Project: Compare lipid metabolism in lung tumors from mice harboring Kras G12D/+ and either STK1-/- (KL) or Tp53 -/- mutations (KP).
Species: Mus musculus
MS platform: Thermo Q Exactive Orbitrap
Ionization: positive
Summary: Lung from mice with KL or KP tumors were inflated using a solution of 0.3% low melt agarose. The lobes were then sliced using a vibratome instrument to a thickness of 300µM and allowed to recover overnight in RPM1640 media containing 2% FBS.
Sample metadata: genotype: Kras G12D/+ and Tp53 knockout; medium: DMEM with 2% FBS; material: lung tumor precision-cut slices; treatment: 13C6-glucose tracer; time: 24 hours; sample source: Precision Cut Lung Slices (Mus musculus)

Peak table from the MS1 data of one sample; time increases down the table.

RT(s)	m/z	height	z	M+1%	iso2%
692	1486.130	6.2e6	1	58	24
692	712.526	2.3e6	1	69	-
692	1557.134	1.7e6	1	93	70
692	723.639	1.5e6	1	64	100
692	1414.167	1.1e6	1	76	99
692	1444.084	8.8e5	-	-	-
693	690.543	5.7e6	1	41	-
693	710.596	3.9e6	-	-	-
693	873.583	1.2e6	-	-	-
693	721.632	1.2e6	-	-	-
693	1536.147	1.0e6	-	-	-
693	776.579	9.5e5	-	-	-
693	779.588	9.4e5	-	-	-
693	1427.077	9.0e5	1	58	-
693	857.578	7.6e6	1	50	16
693	717.514	3.8e6	-	-	-
693	1428.168	2.3e6	1	84	70
693	1560.099	2.2e6	-	-	-
693	1424.065	2.1e6	1	96	-
693	795.562	1.4e6	-	-	-
693	1435.191	1.4e6	-	-	-
693	812.582	1.2e6	-	-	-
693	1533.133	1.2e6	-	-	-
693	774.594	1.1e6	-	-	-
693	836.521	1.0e6	-	-	-
694	661.527	6.1e6	1	31	-
694	792.553	5.2e6	1	50	18
694	582.544	3.6e6	1	39	-
694	791.589	2.1e6	-	-	-
694	682.561	1.4e6	-	-	-
694	885.615	1.1e6	-	-	-
694	683.564	1.1e6	-	-	-
694	865.579	3.3e6	1	53	-
694	579.534	2.9e6	1	38	-
694	882.605	2.7e6	1	59	-
694	1520.085	1.5e6	-	-	-
694	521.511	1.2e6	-	-	-
694	1474.123	1.2e6	-	-	-
694	868.589	1.1e6	-	-	-
695	688.581	4.8e6	1	37	-
695	700.573	4.5e6	1	47	-
695	1436.069	3.0e6	1	105	-
695	793.596	2.8e6	1	49	-
695	1495.117	2.2e6	1	108	-
695	786.571	2.1e6	-	-	-
695	1542.119	2.0e6	-	-	-
695	520.508	2.0e6	-	-	-
695	1561.101	1.9e6	1	55	93
695	789.582	1.8e6	-	-	-
695	790.586	1.6e6	-	-	-
695	1504.148	1.4e6	1	93	-
695	762.542	1.4e6	-	-	-
695	796.606	1.1e6	-	-	-
695	815.531	8.3e5	1	74	-
695	538.519	7.9e5	-	-	-
695	1500.133	1.9e6	1	133	86
695	788.579	1.3e6	-	-	-
695	1507.156	1.2e6	-	-	-
695	797.610	1.1e6	-	-	-
695	810.600	8.3e5	-	-	-
696	737.641	5.8e6	-	-	-
696	1536.098	3.8e6	1	111	-
696	812.522	1.7e6	1	74	-
696	1478.138	1.0e6	-	-	-
696	1444.037	2.2e6	1	115	-
696	1518.071	9.9e5	1	97	-
696	1509.166	9.2e5	-	-	-
697	736.637	4.7e6	-	-	-
697	1499.129	2.4e6	-	-	-
697	670.480	2.1e6	1	28	-
697	792.593	1.7e6	-	-	-
698	655.565	5.4e6	1	52	31
698	888.515	1.9e6	-	-	-
698	1447.047	1.8e6	1	60	51
698	660.582	1.1e6	-	-	-
698	768.594	1.1e6	-	-	-
698	744.493	1.1e6	-	-	-
698	764.541	1.0e6	-	-	-
698	764.580	9.2e5	-	-	-
698	771.563	3.5e6	1	56	-
698	935.631	1.6e6	1	60	-
698	903.810	1.1e6	-	-	-
698	1775.020	1.1e6	1	152	-
698	751.548	1.0e6	-	-	-
699	741.515	8.1e6	1	42	-
699	1450.083	2.7e6	1	86	-
699	658.575	2.3e6	1	42	-
699	608.560	7.9e6	1	34	25
699	720.495	5.7e6	1	53	-
699	791.531	4.7e6	1	39	-
699	738.540	4.4e6	1	31	-
699	932.621	3.0e6	1	61	39
699	915.595	2.7e6	1	51	33
699	512.197	2.3e6	1	35	-
699	888.012	2.0e6	1	53	-
699	1453.094	1.9e6	-	-	-
699	667.501	1.8e6	1	44	-
699	765.562	1.7e6	-	-	-
699	814.983	1.6e6	2	85	-
699	767.589	1.4e6	-	-	-
